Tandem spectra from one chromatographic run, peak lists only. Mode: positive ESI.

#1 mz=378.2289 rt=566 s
167.9945:100 298.3136:16 107.0897:8 378.2268:5 168.0647:4 169.9919:4 308.1142:4 169.0049:4

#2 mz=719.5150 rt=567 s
308.1505:100 593.3857:78 719.5166:72 327.0790:50 453.2140:48 579.3609:42 594.3788:41 467.2311:29 244.1332:27 454.2229:25 288.1207:23 262.1404:21 216.1329:19 328.0830:19 581.3724:16 717.4570:16 290.1429:14 580.3387:12 580.3712:11 239.2364:11 272.1166:11 576.5273:11 216.1047:11 455.2098:11 234.1433:11 280.1598:11 291.2366:11 415.2241:10

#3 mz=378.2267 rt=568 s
167.9934:100 168.9947:15 169.9919:7 260.0993:4 134.1037:3 136.0865:3 195.1221:3 296.1461:3

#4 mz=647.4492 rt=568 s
647.4545:100 211.0615:28 474.2984:20 535.3220:20 587.4433:16 588.4385:14 213.0758:12 475.2974:12 605.4336:11 423.2089:11 213.0999:10 536.3246:10 241.1391:8 215.0505:8 354.2087:7 289.9702:7 303.1545:7 150.1349:7 470.3578:7 535.3725:7 550.3285:7 267.1528:7 209.1156:7 606.4350:7 129.0709:6 243.0361:6 208.1259:6 286.1597:6

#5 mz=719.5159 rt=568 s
719.5108:100 308.1502:86 453.2192:69 327.0781:44 593.3696:41 579.3623:37 262.1387:29 580.3749:22 306.1340:18 290.1444:18 244.1330:17 467.2329:17 594.3705:16 717.5043:12 577.5201:12 454.2208:12 328.0851:12 234.1480:11 309.1551:11 576.5120:10 595.3864:9 251.0391:9 599.5143:9 263.1453:8 171.0843:8 189.1311:8 238.1461:8 215.0480:8

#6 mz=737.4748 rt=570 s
737.4774:100 575.4230:24 244.1306:15 308.1543:14 720.5201:12 262.1385:11 719.5140:10 734.5316:10 735.4284:9 658.4962:8 253.1956:8 309.1476:8 261.2249:7 409.2778:7 405.3276:7 580.3606:7 453.2090:7 273.2031:7 576.4186:6 188.1152:6 380.2317:6 422.3791:6 163.1241:6 459.2527:6 323.1772:6 157.1279:5 453.2477:5 579.3586:5

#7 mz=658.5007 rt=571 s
658.4993:100 656.4849:53 546.3731:35 544.3596:24 434.2523:15 547.3810:13 432.2397:11 545.3647:5 655.4887:5 433.2385:5 225.0768:4 414.2220:4 215.0509:4 656.3767:4 135.1100:3 226.0793:3 163.0352:3 500.3770:3 109.0769:3 614.4353:3 197.0883:3 208.1253:3 248.1147:3 135.0746:3 95.0841:3 656.6200:2 436.2597:2 532.3958:2

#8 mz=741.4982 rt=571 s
741.5012:100 575.4240:22 739.5010:22 308.1533:11 739.5632:10 576.4222:9 195.0025:7 632.4249:7 290.1389:6 738.5070:6 391.2951:5 551.4983:5 570.3818:5 489.3126:4 682.5182:4 739.4228:4 573.3880:4 191.0740:4 273.1465:4 486.3781:4 177.1620:4 249.0746:4 212.1170:4 223.0751:4 168.1055:4 192.9865:4 322.1998:4 532.7067:4

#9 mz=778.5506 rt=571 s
719.5201:100 593.3762:56 720.5150:50 184.0709:23 453.2188:22 327.0834:21 579.3499:17 279.1366:17 580.3628:14 467.2273:13 594.3901:11 454.2107:10 741.4823:9 197.2239:8 355.0746:8 224.9070:7 105.0689:7 720.7028:7 468.2202:7 163.0493:7 328.0871:7 433.3228:6 251.1368:6 445.0484:6 596.4009:6 608.3911:6 468.2508:6 593.3267:6

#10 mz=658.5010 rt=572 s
658.5014:100 656.4885:48 546.3793:23 544.3600:19 434.2519:16 432.2364:11 547.3781:7 545.3666:6 433.2401:3 549.3476:3 321.1111:3 258.1086:2 175.1342:2 340.0845:2 370.2297:2 656.3693:2 358.9957:2 320.1120:2 209.1187:2 417.2408:2 537.2488:2 304.1182:2 255.2230:2 173.1566:2 432.3491:2 290.1950:2 376.0860:2 440.3524:2

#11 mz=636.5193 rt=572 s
264.1240:100 262.1077:48 192.1394:32 190.1233:30 453.2133:29 220.0964:28 236.1348:20 327.0792:17 579.3516:16 265.1244:14 218.1196:13 165.1297:12 310.3105:9 208.1372:9 191.1167:8 121.0645:8 207.0688:8 282.1420:7 216.1028:7 237.1245:7 280.1250:6 225.0719:6 263.1252:6 220.1292:6 188.1171:6 493.3833:6 337.3613:5 163.1115:5

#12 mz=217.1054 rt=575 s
217.1026:100 135.9234:20 96.0682:18 215.0988:18 178.0876:9 171.9450:8 202.0896:6 133.9243:5

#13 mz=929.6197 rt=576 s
929.6157:100 645.3470:6 300.2606:3 869.6180:3 217.1080:2 127.0378:2 253.2658:2 659.3591:2 325.9675:2 319.1206:2 348.1248:2 646.3769:2 190.1220:2 688.7133:2 457.8154:2 565.5274:2 661.3606:2 687.3782:2 213.1134:2 647.3467:2 231.1191:1 313.2685:1 688.3422:1 314.2764:1 367.1880:1 319.2168:1 735.5516:1 748.1682:1

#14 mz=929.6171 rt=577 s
929.6180:100 645.3562:7 687.3907:4 233.2252:3 235.1118:3 241.1108:3 647.3518:3 566.5308:3 207.1112:3 565.5049:3 408.3048:2 646.3423:2 729.3266:2 601.4726:2 393.1514:2 405.1467:2 446.2901:2 236.1517:2 758.5700:2 239.2258:2 314.2790:2 342.3052:2 869.6223:2 299.2518:2 603.0613:2 633.4453:2 645.4915:2 659.3889:2

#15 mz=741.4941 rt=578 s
741.4923:100 739.4855:55 575.4263:16 194.9975:10 293.0642:8 576.4304:7 576.3723:7 598.4874:7 233.1925:6 281.9971:6 483.0600:5 306.2944:5 195.1187:5 308.1524:5 173.1265:5 441.8875:5 739.3497:5 589.5017:5 162.9824:5 193.1538:5 434.0625:5 191.1472:4 237.0715:4 138.0701:4 275.0569:4 478.7642:4 599.5052:4 283.2695:4

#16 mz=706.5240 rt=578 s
706.5300:100 177.0908:42 594.4044:27 448.3456:24 548.4139:23 438.2938:23 194.0840:18 353.2658:18 239.2329:17 482.2778:17 550.4032:17 290.1995:16 300.0682:16 704.4514:16 193.1243:16 667.2682:15 374.1930:15 301.1696:15 175.1327:14 352.1584:14 336.2210:14 159.0339:14 283.2114:13 346.2792:13 237.1948:13 247.1760:13 564.4545:13 704.5102:13

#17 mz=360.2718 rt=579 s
360.2733:100 149.0317:4 191.1805:3 156.0861:2 316.0820:2 124.9698:1

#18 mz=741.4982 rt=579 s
741.4987:100 739.4882:21 195.1093:13 277.0773:12 575.4137:12 200.1481:11 107.0862:11 600.5112:10 250.8901:10 365.1404:10 313.2086:9 570.9680:9 125.0656:9 361.1948:9 177.0883:9 275.0526:8 364.2866:8 261.0413:8 368.2386:8 513.2343:8 556.6133:8 161.0975:8 242.1392:8 661.1650:7 677.4383:7 291.2939:7 461.1693:7 579.4418:7

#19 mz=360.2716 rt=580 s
360.2713:100 317.1656:8 149.0176:7 168.8757:6 126.9630:6 324.7294:6 224.1328:5

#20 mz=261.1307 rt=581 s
261.1314:100 202.0893:14 228.8941:14 161.1284:13 114.1205:12 188.8537:12 198.0714:12 185.1144:9 192.8685:9 184.1006:9 191.8747:9 159.0906:8 183.0830:8

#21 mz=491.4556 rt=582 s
284.2968:100 366.3733:62 285.3008:13 488.3853:10 120.0813:8 397.7992:6 326.8083:6 384.2365:6 247.0610:6 428.2956:6 341.8291:6 151.1436:5 279.8286:5 331.9445:5 167.9960:5 368.3893:5 473.3702:4 257.1121:4 182.1939:4 235.0042:4 336.8038:4 98.0588:4 273.7828:4 367.3783:4 467.8364:4 489.3117:3 229.1637:3 232.1756:3

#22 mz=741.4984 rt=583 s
741.4940:100 739.4861:74 701.4282:10 623.3817:9 195.0026:9 196.0093:7 739.4321:6 568.3052:5 739.3596:5 679.9507:5 623.1065:5 187.0572:5 576.4302:5 641.4633:5 739.9556:5 249.2540:4 295.1544:4 277.1410:4 309.1373:4 224.0949:4 679.4700:4 358.9876:4 359.0322:4 679.4282:4 465.3805:4 682.9162:4 182.9843:4 355.0715:4

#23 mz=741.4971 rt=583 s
741.4984:100 739.4851:44 701.4221:15 702.4365:11 599.5012:7 701.4747:7 739.3908:6 567.3090:6 263.2378:6 271.0210:5 483.0848:5 739.5428:5 513.2883:5 573.4031:5 239.9873:5 738.5136:5 336.1767:5 598.4835:5 395.2400:4 567.4810:4 601.5485:4 513.4270:4 623.3815:4 164.0083:4 514.2636:4 117.0523:4 232.1314:4 337.2627:4

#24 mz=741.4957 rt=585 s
741.4973:100 739.5237:25 681.1281:14 217.0691:14 308.1327:13 508.4161:12 269.2168:12 163.0385:11 199.0146:11 133.1053:10 167.0555:10 244.9850:10 281.0536:10 678.4785:10 194.9959:10 475.7245:10 575.3270:10 391.2843:9 242.1345:9 701.4238:9 737.4470:8 450.0158:8 299.0594:8 390.3572:8 702.4236:8 603.5169:7 719.7509:7 599.5035:7

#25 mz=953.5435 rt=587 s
563.2294:100 619.2950:71 564.2330:54 675.3506:51 620.2999:49 731.4117:32 471.2469:25 711.2758:21 676.3555:21 415.1702:14 732.3831:14 733.4153:14 164.1144:12 159.0781:12 676.3981:12 678.3671:11 163.9581:11 163.1177:11 563.3509:9 729.2990:9 731.3406:9 107.0520:9 205.1254:9 275.1570:9 149.0616:8 711.4338:8 712.2792:8 732.4257:8

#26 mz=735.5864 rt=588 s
391.2624:100 521.3955:25 392.2595:23 623.4658:18 163.1129:18 735.5898:17 279.1357:15 522.4004:14 409.2615:11 163.1342:9 393.2689:9 624.4739:9 651.5397:8 251.1439:8 493.3964:7 732.3799:7 652.5447:7 280.1346:6 733.4238:6 474.3883:5 205.1446:4 193.1591:4 215.0484:4 523.3973:4 593.3738:4 539.3964:4 286.1532:4 394.0658:4

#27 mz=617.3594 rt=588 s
219.1747:100 351.1256:30 220.1770:18 539.9976:15 336.1247:12 333.1130:7 307.1348:7 335.0927:7 319.1015:6 588.8409:6 338.1141:6 257.0588:6 354.1177:6 205.1344:5 595.2128:5 558.0112:5 560.0170:5 577.1608:5 311.2441:4 478.0038:4 597.2196:4 615.5085:4 189.0973:4 615.8486:4 252.9339:4 259.1625:4 260.1686:4 307.0966:4

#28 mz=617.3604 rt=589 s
219.1766:100 351.1260:23 336.1233:18 333.1091:12 617.3644:8 540.0060:8 293.1149:7 259.1651:7 335.1021:7 152.1484:7 338.1228:7 354.1338:7 286.2035:6 477.7569:6 609.8550:6 308.1406:5 353.1303:5 321.1365:5 221.1826:5 615.4552:5 263.0637:5 427.2738:5 450.7253:5 197.8918:5 203.1451:5 256.1521:5 339.1235:5 363.1187:5

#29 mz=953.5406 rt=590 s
563.2380:100 731.4182:60 619.2911:48 675.3723:35 732.4144:34 729.2803:30 564.2277:26 676.3607:25 677.3576:24 164.1139:19 206.1242:18 785.3494:17 621.2957:16 733.4340:14 339.1132:13 471.2400:13 620.3024:12 890.6461:12 711.2852:12 733.4000:12 570.3300:12 823.4106:12 688.1713:11 872.5974:11 590.1354:11 731.4794:11 163.1225:10 712.2831:10

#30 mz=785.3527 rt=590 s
184.0747:100 619.3083:26 563.2261:25 415.1809:25 163.1136:22 219.1756:20 233.1303:16 506.3595:15 565.1777:14 701.9897:14 168.0318:14 782.5554:14 457.2040:14 341.0578:13 275.1368:13 303.1940:12 407.2020:12 143.0709:12 160.0827:11 249.1804:11 289.1672:11 401.1400:11 781.7373:10 782.1541:10 566.2263:10 220.1754:9 369.1870:9 591.5395:9

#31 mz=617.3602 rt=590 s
219.1740:100 540.0185:27 336.1321:24 333.1152:19 351.1206:18 338.1238:16 319.1253:15 205.1214:15 220.1894:15 478.0036:14 112.1120:14 323.1231:14 599.3978:13 446.2856:12 477.2676:12 615.3894:12 569.2958:11 275.0895:11 539.9662:11 315.2389:11 597.5029:11 204.1429:10 615.5728:10 558.0016:10 203.1163:10 233.1776:10 257.2062:10 494.0166:10

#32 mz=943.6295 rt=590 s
943.6364:100 646.3587:3 645.3419:3 701.4113:3 702.4091:2 704.4011:2 355.3317:2 163.0303:2 145.0476:2 392.1798:2 681.2946:2 939.6813:2 580.5392:2 389.2304:2 701.3473:2 356.3251:2 595.9534:2 329.2960:1 673.3838:1 299.2496:1 300.2703:1 582.4672:1 674.3840:1 773.5085:1 910.4394:1 677.5014:1 673.2681:1 647.3559:1

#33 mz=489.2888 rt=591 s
236.9907:100 234.9897:36 218.9823:29 299.2564:26 461.3136:26 216.9832:21 487.3465:21 109.0282:20 278.9989:18 220.9745:17 243.2357:17 255.0018:16 462.3044:16 311.0280:14 231.0764:14 328.2898:14 145.0452:13 280.9947:13 137.1295:13 277.0116:13 118.9957:12 238.9759:12 455.0704:12 340.1438:12 321.0253:12 313.0254:11 221.0009:11 191.0011:11

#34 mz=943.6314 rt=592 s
943.6345:100 645.3477:10 701.4075:3 299.2589:3 702.4261:2 673.3815:2 674.3798:2 646.3503:2 145.0542:1 675.3823:1 327.2805:1 358.3377:1 804.1478:1 371.1920:1 337.1213:1 471.2572:1 208.2161:1 927.8088:1 523.6743:1 479.2289:1 701.1899:1 545.3584:1 503.3340:1 487.2384:1 347.0909:1 581.5404:1 924.3995:1 315.7437:1

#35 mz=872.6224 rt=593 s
872.6246:100 812.6000:13 362.1611:11 813.6237:9 375.2172:7 304.1583:7 230.1976:6 760.4990:6 290.1747:6 121.1085:5 417.2407:5 198.0898:5 363.1707:5 810.5338:5 870.6105:5 184.0752:4 292.8762:4 767.5801:4 870.6808:4 618.2335:4 317.1502:4 420.7866:4 417.2733:4 757.5499:4 811.5711:4 487.2886:3 772.4774:3 582.9758:3

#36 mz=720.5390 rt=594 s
720.5444:100 608.4077:71 496.2927:41 278.1422:30 324.1377:29 609.4370:22 436.2723:16 453.2204:14 234.1464:14 327.0691:12 497.2910:11 390.2636:11 467.2469:10 454.2786:10 610.4296:8 376.2506:8 384.1671:8 496.3395:7 215.0244:7 455.2942:7 280.1607:7 580.3649:7 115.9609:7 262.1139:7 280.1340:6 327.0990:6 607.4042:6 179.1050:6

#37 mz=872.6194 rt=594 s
872.6208:100 870.5995:17 813.5975:17 360.1401:10 812.5904:9 380.1677:6 289.9744:5 316.1596:5 463.3192:5 272.0201:5 305.0983:5 593.2630:5 361.1397:4 258.9869:4 242.1581:4 362.1600:4 504.3286:4 705.4053:4 829.0533:4 374.2001:4 179.0654:4 243.1522:4 315.1159:4 543.0613:4 570.3323:4 334.1578:4 611.3072:4 759.4868:3

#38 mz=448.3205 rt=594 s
448.3228:100 366.2437:45 349.2195:24 310.1969:17 367.2453:16 293.1594:15 326.2177:14 408.2827:13 154.1312:12 265.2548:12 445.3560:10 433.3111:10 393.2651:8 368.2567:8 325.2093:8 268.1314:8 334.2042:8 375.2301:8 199.1370:7 338.1760:7 282.1926:7 356.3026:7 309.1835:7 445.2246:7 366.0539:6 407.2782:6 395.2735:6 163.9994:6

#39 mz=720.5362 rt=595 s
720.5416:100 608.4185:61 496.2911:33 609.4171:24 453.2250:21 327.0791:13 278.1367:13 608.4656:13 497.2997:11 191.1402:11 454.2158:11 502.3837:10 391.2757:10 593.3770:9 498.2918:8 580.3631:8 437.2778:7 453.3226:7 548.3933:7 234.1511:7 404.4016:7 324.1383:7 579.3793:7 296.1219:7 436.2642:7 551.3241:7 594.3760:6 320.1544:6

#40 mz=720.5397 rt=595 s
720.5384:100 608.4156:39 496.2968:25 452.3008:15 278.1426:15 436.2715:12 609.4260:11 453.2139:10 328.0822:7 390.2667:7 324.1432:7 548.3908:6 234.1512:6 610.4127:6 262.1388:6 497.2926:5 454.2657:5 384.1669:5 322.1736:5 467.2116:5 549.3950:5 660.5112:5 340.1830:5 340.1601:5 327.0770:5 566.3960:4 392.2801:4 115.9602:4

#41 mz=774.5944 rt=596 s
511.3591:100 774.6009:78 219.1738:44 512.3736:38 555.4260:28 184.0732:28 293.1911:24 719.5038:17 349.2482:15 717.5289:13 772.5528:13 553.4135:13 267.0892:12 220.1788:11 467.2363:11 457.3182:11 399.2450:10 593.3759:10 733.5299:9 359.0685:9 109.0970:9 251.0439:9 568.4341:8 579.3707:8 250.0913:8 110.0926:8 760.5643:7 113.1298:7

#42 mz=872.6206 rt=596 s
872.6206:100 362.1551:12 812.5928:11 870.6086:8 244.9893:6 228.0354:6 540.8318:6 165.1044:6 257.1538:5 615.3982:5 832.5225:5 390.2299:5 703.4662:5 177.9581:5 351.2084:5 435.2363:5 344.1852:5 760.4738:5 334.1605:5 340.0276:5 134.1045:5 744.9232:4 191.0367:4 478.1296:4 811.5997:4 282.0040:4 448.2986:4 420.1545:4

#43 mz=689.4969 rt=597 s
689.4986:100 577.3724:20 578.3765:15 465.2424:14 263.2397:7 271.1150:5 686.4445:4 353.1342:4 207.0795:4 281.1836:4 159.1111:4 449.2386:4 566.0237:4 282.0622:4 589.5150:4 149.0249:3 262.0183:3 543.4540:3 226.0422:3 393.0948:3 591.7405:3 147.1091:3 479.2363:3 686.6639:3 643.4357:3 194.1489:3 254.1066:3 519.2653:3

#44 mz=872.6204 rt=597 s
872.6271:100 870.6176:26 812.6114:10 127.0824:9 812.5660:9 328.2105:8 223.0642:8 323.1097:8 833.5119:7 701.4922:7 362.1230:7 576.5388:7 633.5651:7 526.1771:6 811.4080:6 219.1730:6 832.2153:6 832.5143:6 334.1263:6 708.4790:6 760.5115:6 812.4733:6 295.0967:6 360.1436:6 616.9906:6 332.1429:5 374.2276:5 454.1544:5

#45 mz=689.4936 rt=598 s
689.4977:100 577.3744:31 578.3802:11 465.2520:7 589.5313:7 466.2277:5 557.2870:4 359.0131:4 524.1201:3 353.1246:3 354.0947:3 369.0609:3 479.2561:3 616.5153:3 405.0422:3 686.6463:3 413.3344:3 577.4562:3 164.1458:3 239.2335:2 274.8627:2 558.3017:2 573.4976:2 287.1021:2 505.2384:2 242.8613:2 511.1466:2 540.2411:2

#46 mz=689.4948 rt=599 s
689.5037:100 577.3817:30 579.3886:27 465.2490:18 578.3764:11 465.3014:8 577.3345:7 395.1780:5 633.4266:4 450.2514:4 318.9841:4 605.2870:4 667.0954:4 580.4872:4 253.1019:3 419.2950:3 251.1386:3 506.3101:3 237.0492:3 630.5997:3 565.3403:3 670.4380:3 687.4617:3 580.3989:3 492.4437:3 597.2908:3 686.8391:3 219.1756:3

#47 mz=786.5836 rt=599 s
184.0728:100 784.5716:39 674.4586:20 675.4278:16 741.4993:15 721.0906:11 190.9019:10 562.3231:9 478.3241:9 351.2218:9 783.5837:9 742.5278:9 214.1121:8 164.9156:8 166.0655:8 676.4014:8 243.0143:8 457.1836:8 161.1357:8 448.1643:7 768.7764:7 160.9108:7 543.2256:7 673.4685:7 359.1459:7 376.1805:7 369.1679:7 784.3902:7

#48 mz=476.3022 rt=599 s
167.9939:100 474.4695:18 168.9919:12 476.2994:10 169.9929:8 156.1415:7 111.1163:7 211.0094:6 362.3086:6 133.1070:6 445.2244:6 251.0586:6 352.0848:6 210.1944:6 280.2633:6 254.1464:5 358.3531:5 350.1193:5 168.1365:5 294.2768:5 388.8005:5 142.1245:5 372.1201:4 285.2532:4 375.3292:4 337.2469:4 369.9599:4 172.0169:3

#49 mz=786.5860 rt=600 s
786.5815:100 184.0760:22 784.5748:19 674.4579:16 730.5247:6 675.5004:6 111.0364:5 551.4904:5 97.1047:4 402.7243:4 173.1293:4 563.3400:4 679.0405:4 184.1110:3 742.5084:3 335.2172:3 222.1599:3 676.4609:3 783.8871:3 479.2320:3 622.0566:3 422.2475:3 665.1360:3 678.4245:3 163.0333:3 784.2057:3 197.0893:3 738.1569:3

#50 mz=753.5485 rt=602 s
753.5524:100 184.0736:29 483.2996:14 515.3878:13 692.5160:11 749.9824:10 429.3554:10 136.0263:10 233.1273:10 230.9915:10 263.1056:9 201.1304:9 353.1933:9 589.5024:9 192.0279:9 299.2607:9 751.1290:9 364.1819:9 626.3607:9 668.3901:9 223.1038:8 533.3366:8 317.2552:8 690.5048:8 385.0634:8 485.3029:8 252.0479:7 336.9951:7

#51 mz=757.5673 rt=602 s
757.5709:100 184.0750:13 645.4453:9 755.5067:9 515.3823:9 516.3696:5 432.2249:5 754.5163:5 271.1091:4 431.2648:4 191.1413:4 646.4659:4 692.5068:4 327.2094:4 431.2454:4 577.3810:3 536.1481:3 195.1449:3 692.5574:3 247.1145:3 365.1439:3 561.3818:3 713.3804:3 713.5671:3 162.9798:3 389.2576:3 599.4489:3 392.2701:3

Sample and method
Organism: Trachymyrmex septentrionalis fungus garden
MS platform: maXis
Preparation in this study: Fungus garden extracted with DCM:MeOH 2:1; UPLC on Kinetex 1.7 um C18 column (50x2.1 mm) with maXis Q-TOF (Bruker) ESI MS/MS.
Sample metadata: extract: DCM:MeOH 2:1; method: C18 UHPLC, maXis Q-TOF ESI; material: fungus garden
Study: 20180213 NSF FGA metadata MassIVE
